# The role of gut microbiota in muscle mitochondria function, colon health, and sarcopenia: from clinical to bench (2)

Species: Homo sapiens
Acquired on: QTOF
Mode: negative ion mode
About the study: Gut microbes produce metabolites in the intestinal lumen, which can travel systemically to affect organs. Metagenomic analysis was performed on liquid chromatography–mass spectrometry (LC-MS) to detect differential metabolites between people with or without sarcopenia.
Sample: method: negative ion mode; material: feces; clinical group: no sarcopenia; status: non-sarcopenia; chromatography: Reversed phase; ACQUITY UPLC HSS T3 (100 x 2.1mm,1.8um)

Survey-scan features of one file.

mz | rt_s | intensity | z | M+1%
197.764 | 200 | 3.9e2 | - | -
137.025 | 200 | 9.2e2 | - | -
371.900 | 200 | 5.7e2 | - | -
243.896 | 200 | 4.8e2 | - | -
252.050 | 200 | 4.7e2 | - | -
163.076 | 200 | 4.6e2 | - | -
97.961 | 200 | 3.0e2 | - | -
168.887 | 201 | 7.1e2 | - | -
159.066 | 201 | 6.1e2 | - | -
165.020 | 201 | 6.0e2 | - | -
119.947 | 201 | 3.1e2 | - | -
241.118 | 201 | 7.1e2 | - | -
93.035 | 201 | 4.3e2 | - | -
311.881 | 202 | 7.3e2 | - | -
313.878 | 202 | 5.4e2 | - | -
184.883 | 202 | 3.9e2 | - | -
257.129 | 202 | 9.7e2 | - | -
277.155 | 202 | 7.7e2 | - | -
220.846 | 202 | 3.8e2 | - | -
139.041 | 202 | 3.6e2 | - | -
85.066 | 202 | 3.0e2 | - | -
345.108 | 203 | 9.8e2 | - | -
363.108 | 203 | 8.0e2 | - | -
127.871 | 203 | 5.9e2 | - | -
983.990 | 204 | 3.1e2 | - | -
459.999 | 204 | 8.0e2 | - | -
458.002 | 204 | 6.8e2 | - | -
299.149 | 204 | 5.6e2 | - | -
199.097 | 204 | 4.8e2 | - | -
432.980 | 204 | 4.6e2 | - | -
358.199 | 204 | 3.9e2 | - | -
390.203 | 205 | 5.0e2 | - | -
323.902 | 205 | 2.6e2 | - | -
165.913 | 205 | 4.3e2 | - | -
498.256 | 206 | 1.2e3 | - | -
125.874 | 206 | 9.3e2 | - | -
373.093 | 206 | 6.3e2 | - | -
283.097 | 206 | 5.2e2 | - | -
291.988 | 206 | 2.9e2 | - | -
333.133 | 207 | 3.6e2 | - | -
